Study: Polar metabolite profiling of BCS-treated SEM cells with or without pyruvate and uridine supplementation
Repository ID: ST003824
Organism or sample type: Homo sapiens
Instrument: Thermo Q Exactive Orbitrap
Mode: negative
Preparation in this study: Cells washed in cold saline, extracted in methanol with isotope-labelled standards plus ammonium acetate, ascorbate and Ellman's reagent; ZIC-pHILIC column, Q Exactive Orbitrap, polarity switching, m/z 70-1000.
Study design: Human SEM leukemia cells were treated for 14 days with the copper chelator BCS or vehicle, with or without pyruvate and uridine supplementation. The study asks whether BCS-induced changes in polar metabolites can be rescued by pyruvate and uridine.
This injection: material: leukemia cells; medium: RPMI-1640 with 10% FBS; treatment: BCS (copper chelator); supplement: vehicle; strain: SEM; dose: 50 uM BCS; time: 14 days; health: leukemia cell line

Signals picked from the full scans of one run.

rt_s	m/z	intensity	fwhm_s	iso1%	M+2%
370	573.031	1.5e5	14	-	-
370	80.780	1.5e5	10	-	-
370	214.009	1.4e5	9	-	-
370	781.954	1.3e5	16	-	-
370	72.993	1.1e5	16	-	-
370	139.005	1.0e5	19	-	-
370	218.024	9.0e4	7	-	-
370	367.990	8.7e4	9	-	-
370	118.030	7.9e4	7	-	-
370	95.014	7.0e4	19	-	-
370	122.007	6.9e4	13	-	-
370	308.989	6.7e4	7	-	-
370	293.996	6.2e4	7	-	-
370	382.063	5.5e4	9	-	-
372	422.003	1.3e5	30	-	-
372	564.021	9.8e4	25	-	-
372	145.003	9.2e4	12	-	-
372	201.981	6.4e4	10	-	-
372	245.039	6.0e4	3	-	-
372	277.181	6.0e4	6	-	-
372	428.934	5.5e4	7	-	-
373	557.023	3.1e5	37	21	-
373	362.955	1.1e5	9	-	-
373	401.057	2.7e5	27	-	-
373	108.003	1.8e5	7	-	-
373	539.012	1.4e5	26	-	-
373	154.003	1.2e5	37	-	-
373	207.051	1.2e5	7	-	-
373	197.912	7.6e4	10	-	-
375	234.033	4.3e5	28	-	-
375	213.186	1.3e5	9	-	-
375	116.035	9.9e4	16	-	-
375	250.145	9.3e4	12	-	-
375	232.007	6.6e4	9	-	-
376	154.995	1.1e5	12	-	-
376	169.087	1.0e5	6	-	-
376	269.248	9.7e4	9	-	-
376	362.809	7.5e4	13	-	-
376	574.082	6.6e4	9	-	-
376	183.103	6.4e4	6	-	-
378	337.012	1.1e6	96	19	-
378	135.971	1.4e5	18	-	-
378	222.982	7.8e4	6	-	-
378	139.997	6.8e4	10	-	-
379	363.030	1.3e5	43	-	-
379	275.037	9.2e4	48	-	-
379	84.332	2.0e5	9	-	-
379	261.010	1.8e5	45	-	-
379	153.990	1.2e5	7	-	-
379	90.750	7.8e4	45	-	-
379	297.153	7.2e4	7	-	-
379	317.043	5.8e4	13	-	-
379	143.035	5.7e4	7	-	-
381	260.992	1.2e6	3	-	-
381	276.987	8.3e5	3	-	-
381	303.974	8.1e5	3	-	-
381	275.980	8.0e5	3	-	-
381	273.976	7.9e5	3	-	-
381	408.046	4.4e5	5	-	-
381	98.743	3.7e5	6	-	-
381	408.059	3.7e5	4	-	-
381	261.980	3.4e5	3	-	-
381	232.973	3.2e5	3	-	-
381	151.981	3.1e5	6	-	-
381	395.175	3.0e5	4	-	-
381	394.761	2.9e5	3	-	-
381	154.985	2.5e5	6	-	-
381	427.054	2.3e5	5	-	-
381	227.005	2.3e5	3	-	-
381	425.003	1.8e5	4	-	-
381	171.987	1.8e5	6	-	-
381	197.976	1.8e5	12	-	-
381	363.039	1.5e5	51	-	-
381	321.985	1.3e5	4	-	-
381	423.059	1.3e5	6	-	-
381	277.943	1.2e5	4	-	-
381	427.940	1.1e5	6	-	-
381	762.970	1.1e5	10	-	-
381	156.001	1.0e5	7	-	-
381	233.036	8.8e4	6	-	-
381	247.026	8.1e4	12	-	-
381	94.995	8.0e4	15	-	-
381	277.994	8.0e4	4	-	-
381	185.112	7.7e4	7	-	-
381	239.140	6.6e4	6	-	-
381	428.934	6.5e4	3	-	-
381	262.988	6.5e4	4	-	-
381	407.062	6.4e4	6	-	-
381	154.048	6.4e4	12	-	-
382	247.011	1.5e5	58	-	-
382	577.003	1.2e5	51	-	-
382	144.111	9.0e4	10	-	-
382	382.983	8.6e4	25	-	-
382	170.009	6.0e4	6	-	-
384	277.008	1.3e6	55	17	-
384	254.015	7.5e5	51	-	-
384	218.024	1.3e5	27	-	-
384	204.086	9.5e4	10	-	-
384	103.040	9.4e4	9	-	-
384	349.014	7.4e4	3	-	-
384	96.009	5.9e4	10	-	-
385	148.044	3.1e5	18	-	-
385	425.988	2.8e5	24	-	-
385	236.005	1.9e5	43	-	-
385	114.019	7.7e4	10	-	-
385	201.113	6.9e4	7	-	-
385	147.027	6.1e4	6	-	-
385	117.056	5.8e4	9	-	-
385	288.034	5.6e4	9	-	-
386	203.082	4.9e5	18	-	-
386	394.986	2.2e5	7	-	-
386	137.024	1.2e5	30	-	-
386	563.007	1.0e5	48	-	-
386	274.892	8.6e4	41	-	-
386	362.809	7.8e4	25	-	-
386	197.913	6.7e4	39	-	-
388	154.057	6.5e5	18	-	-
388	72.993	8.3e4	7	-	-
388	400.948	5.9e4	27	-	-
389	274.988	9.4e4	21	-	-
389	728.995	1.0e6	42	-	-
389	780.952	3.8e5	51	-	-
389	246.019	3.5e5	40	-	-
389	154.995	9.4e4	10	-	-
389	80.891	8.8e4	10	-	-
389	131.071	8.1e4	13	-	-
391	217.020	8.8e5	69	-	-
391	748.980	3.5e5	30	39	-
391	353.007	2.5e5	76	-	-
391	216.030	9.7e4	28	-	-
391	213.186	7.9e4	41	-	-
391	255.018	7.8e4	7	-	-
391	293.997	5.5e4	18	-	-
392	395.181	9.0e4	7	-	-
392	364.046	5.5e4	21	-	-
392	187.022	2.7e5	55	-	-
392	390.049	2.1e5	24	-	-
392	197.977	1.5e5	13	-	-
392	84.332	1.5e5	6	-	-
392	770.961	1.3e5	29	-	-
392	699.021	1.3e5	36	-	-
392	385.978	7.2e4	35	-	-
392	170.995	5.9e4	6	-	-
392	175.013	5.8e4	11	-	-
394	80.780	2.9e5	25	-	-
394	750.979	9.7e4	13	-	-
394	156.001	7.3e4	27	-	-
394	131.023	6.6e4	19	-	-
394	280.982	6.6e4	4	-	-
394	103.003	5.7e4	8	-	-
395	121.029	8.1e5	55	-	-
395	352.015	4.5e5	76	-	-
395	729.996	2.8e5	27	-	-
395	394.987	1.6e5	12	-	-
395	187.061	7.0e4	8	-	-
395	183.103	6.3e4	12	-	-
395	440.970	6.2e4	34	-	-
395	185.969	5.9e4	14	-	-
395	389.017	5.7e4	18	-	-
397	129.056	2.1e5	134	-	-
397	153.989	8.5e4	20	-	-
397	354.011	6.9e4	14	-	-
398	561.987	1.1e5	36	-	-
398	335.059	6.3e4	15	-	-
398	143.108	9.2e5	59	9	-
398	112.988	7.2e5	9	-	-
398	289.037	3.6e5	3	-	-
398	144.002	1.1e5	50	-	-
398	290.012	6.9e4	5	-	-
398	219.015	6.5e4	8	-	-
398	116.080	6.2e4	14	-	-
398	122.033	6.1e4	11	-	-
398	426.992	6.0e4	23	-	-
398	200.174	6.0e4	20	-	-
400	335.050	5.5e4	14	-	-
400	334.975	5.4e4	21	-	-
400	108.003	1.5e5	15	-	-
400	197.977	1.3e5	14	-	-
400	715.014	9.0e4	20	-	-
400	744.987	7.5e4	11	-	-
400	518.016	6.3e4	33	-	-
400	155.071	5.8e4	12	-	-
400	353.017	5.6e4	15	-	-
401	553.003	1.3e6	32	22	-
401	171.139	4.6e5	138	-	-
401	460.900	1.5e5	75	-	-
401	363.171	6.2e4	9	-	-
401	198.060	6.1e4	8	-	-
401	426.070	5.8e4	18	-	-
401	156.996	5.6e4	6	-	-
401	203.017	5.6e4	11	-	-
403	384.975	3.7e5	35	-	-
403	259.977	3.5e5	4	-	-
403	812.923	1.9e5	5	-	-
403	350.003	1.2e5	60	-	-
403	394.930	1.0e5	6	-	-
403	395.170	9.6e4	5	-	-
403	275.979	8.1e4	6	-	-
403	126.020	5.8e4	9	-	-
403	309.984	5.5e4	5	-	-
405	185.118	8.3e4	50	-	-
405	116.983	7.6e4	11	-	-
406	112.988	6.6e5	8	-	-
406	721.001	1.0e5	38	-	-
406	150.042	8.7e4	15	-	-
406	178.044	6.3e4	20	-	-
406	131.071	6.1e4	26	-	-
408	113.061	6.5e4	8	-	-
409	159.015	5.5e4	24	-	-
410	260.992	4.8e5	3	23	13
410	276.987	3.3e5	3	-	-
410	458.902	3.0e5	47	-	-
410	586.992	2.6e5	3	-	-
410	584.977	2.2e5	3	-	-
411	229.986	2.2e5	3	-	-
411	197.978	1.2e5	29	-	-
411	398.957	8.9e4	35	-	-
411	250.145	7.7e4	23	-	-
411	334.996	7.6e4	9	-	-
411	199.134	6.2e4	23	-	-
411	200.002	6.2e4	6	-	-
411	84.332	6.1e4	11	-	-
411	185.987	5.9e4	8	-	-
411	415.009	5.6e4	29	-	-
412	71.014	2.0e5	12	-	-
412	200.174	7.3e4	21	-	-
412	169.098	5.8e4	24	-	-
412	118.014	5.5e4	21	-	-
414	129.030	7.1e4	24	-	-
414	116.080	5.6e4	11	-	-
415	790.942	1.2e6	5	32	25
415	258.985	3.9e5	4	-	-
415	229.986	2.7e5	4	-	-
415	394.992	2.2e5	11	-	-
415	303.974	6.5e4	6	-	-
417	128.035	6.7e5	50	-	-
417	293.175	5.3e5	84	20	-
417	394.986	1.2e5	11	-	-
417	169.087	8.8e4	51	-	-
417	309.171	6.1e4	13	-	-
418	112.988	6.5e5	8	-	-
418	87.009	5.8e5	8	-	-
418	206.030	8.0e4	34	-	-
418	335.038	7.3e4	12	-	-
418	193.024	7.1e4	20	-	-
418	134.046	7.0e4	29	-	-
418	181.012	5.9e4	17	-	-
420	390.981	6.1e4	19	-	-
420	152.035	6.1e4	30	-	-
420	182.988	5.4e4	15	-	-
421	121.029	9.5e5	5	-	-
423	365.036	8.7e5	23	15	-
423	364.052	1.6e5	12	-	-
423	228.993	9.9e4	14	-	-
423	203.023	6.2e4	14	-	-
424	226.996	3.4e5	22	-	-
424	356.998	2.0e5	21	14	10
424	141.017	1.0e5	20	-	-
424	100.004	9.7e4	12	-	-
424	175.013	8.8e4	18	-	-
426	347.026	5.6e5	15	17	-
426	111.009	1.1e6	13	-	-
426	201.025	4.3e5	24	-	-
426	163.025	4.0e5	17	-	-
426	174.992	7.1e4	14	-	-
427	355.052	3.8e5	6	17	-
427	337.041	1.6e5	5	-	-
427	320.062	1.1e6	5	14	-
427	302.052	8.7e5	5	14	-
427	319.078	1.1e5	4	-	-
427	217.083	8.5e4	8	-	-
427	111.020	7.7e4	36	-	-
429	365.029	4.2e5	10	-	-
429	338.073	1.1e5	6	-	-
429	402.946	5.6e4	9	-	-
429	113.035	8.2e5	6	-	-
429	75.009	6.5e5	8	-	-
429	189.004	5.9e5	44	-	-
429	323.062	5.4e5	8	11	-
429	386.972	4.5e5	8	17	12
429	340.991	2.8e5	6	-	-
429	122.025	2.6e5	12	-	-
429	555.002	1.9e5	4	-	-
429	728.993	9.6e4	6	-	-
429	468.964	8.5e4	6	-	-
429	143.035	8.2e4	11	-	-
429	651.092	8.1e4	9	-	-
429	351.960	8.0e4	9	-	-
429	177.092	7.6e4	77	-	-
429	185.969	6.7e4	8	-	-
429	180.989	5.6e4	6	-	-
430	349.053	6.7e5	6	14	-
430	730.992	1.1e6	7	38	-
430	752.976	1.0e6	7	40	30
430	121.029	8.9e5	36	-	-
430	249.061	7.5e5	7	9	-
430	291.008	3.5e5	9	-	-
430	774.958	2.6e5	6	-	-
430	744.988	2.5e5	6	-	-
430	189.040	2.2e5	7	-	-
430	141.019	2.1e5	6	-	-
430	782.949	1.9e5	7	-	-
430	207.051	1.6e5	48	-	-
430	153.990	1.5e5	6	-	-
430	153.990	1.3e5	12	-	-
430	768.948	1.2e5	7	-	-
430	205.035	8.2e4	12	-	-
430	583.015	8.1e4	3	-	-
430	240.012	7.9e4	7	-	-
430	439.045	7.3e4	6	-	-
430	229.959	6.1e4	9	-	-
430	273.025	5.8e4	6	-	-
432	557.019	4.4e5	7	26	9
432	389.013	2.2e5	7	-	-
432	381.969	2.1e5	7	-	-
432	595.975	1.6e5	6	41	-
432	523.022	9.3e4	5	-	-
432	342.983	8.4e4	8	-	-
432	505.002	7.3e4	7	-	-
432	120.999	1.1e6	9	-	-
432	172.025	8.4e5	10	-	-
432	593.959	7.6e5	7	27	-
432	565.005	7.2e5	4	23	12
432	126.905	7.0e5	12	-	-
432	177.040	5.9e5	77	-	-
432	378.988	4.2e5	9	20	-
432	122.007	3.8e5	9	-	-
432	390.048	3.1e5	6	-	-
432	71.014	3.0e5	17	-	-
432	319.048	3.0e5	4	-	-
432	91.249	2.9e5	9	-	-
432	142.014	2.8e5	12	-	-
432	203.020	2.8e5	9	-	-
432	116.035	2.4e5	12	-	-
432	423.059	2.4e5	16	25	-
432	171.066	2.4e5	9	-	-
432	368.983	2.4e5	9	18	-
432	187.025	2.2e5	10	-	-
432	280.068	2.1e5	6	-	-
432	333.046	2.0e5	6	-	-
432	108.003	1.9e5	11	-	-
432	373.021	1.9e5	7	-	-
432	153.992	1.9e5	7	-	-
432	564.009	1.5e5	6	-	-
432	114.019	1.4e5	32	-	-
432	288.975	1.4e5	6	-	-
432	336.987	1.3e5	3	-	-
432	134.049	1.3e5	9	-	-
432	201.981	1.2e5	10	-	-
432	533.983	1.1e5	8	-	-
432	241.035	1.1e5	9	-	-
432	291.035	9.3e4	7	-	-
432	331.042	7.7e4	7	-	-
432	74.025	7.7e4	12	-	-
432	442.969	6.6e4	6	-	-
432	389.819	6.5e4	8	-	-
432	247.046	6.5e4	9	-	-
432	407.027	6.5e4	9	-	-
432	576.079	6.4e4	8	-	-
432	389.052	5.8e4	7	-	-
432	345.023	5.6e4	10	-	-
432	571.016	5.4e4	8	-	-
433	85.029	9.6e5	7	-	-
433	409.043	9.3e5	16	13	-
433	138.986	8.1e5	6	-	-
433	229.986	6.2e5	6	-	-
433	150.002	5.9e5	10	-	-
433	380.986	5.6e5	31	-	-
433	350.976	4.4e5	3	-	-
433	586.992	3.8e5	3	14	-
433	292.011	3.0e5	9	-	-
433	294.993	3.0e5	16	8	-
433	363.039	2.4e5	6	-	-
433	231.051	1.9e5	9	-	-
433	308.981	1.9e5	3	-	-
433	270.101	1.7e5	50	-	-
433	318.932	1.5e5	10	-	-
433	126.020	1.4e5	10	-	-
433	304.067	1.3e5	3	-	-
433	201.113	1.3e5	12	-	-
433	197.978	1.3e5	27	-	-
433	219.015	1.3e5	12	-	-
433	276.987	1.2e5	4	-	-
433	72.993	1.1e5	27	-	-
433	493.063	1.1e5	7	-	-
433	427.054	1.1e5	9	-	-
433	293.051	8.4e4	10	-	-
433	100.012	8.3e4	39	-	-
433	549.969	7.7e4	7	-	-
433	244.007	6.6e4	6	-	-
433	289.056	5.8e4	7	-	-
435	518.962	7.4e5	8	29	13
435	241.020	7.0e5	7	-	-
435	406.993	1.5e5	6	-	-
435	114.056	9.4e5	4	-	-
435	197.030	4.7e5	9	-	-
435	579.001	2.0e5	10	28	20
435	296.476	1.8e5	7	21	-
435	143.071	1.7e5	135	-	-
435	334.990	1.7e5	9	-	-
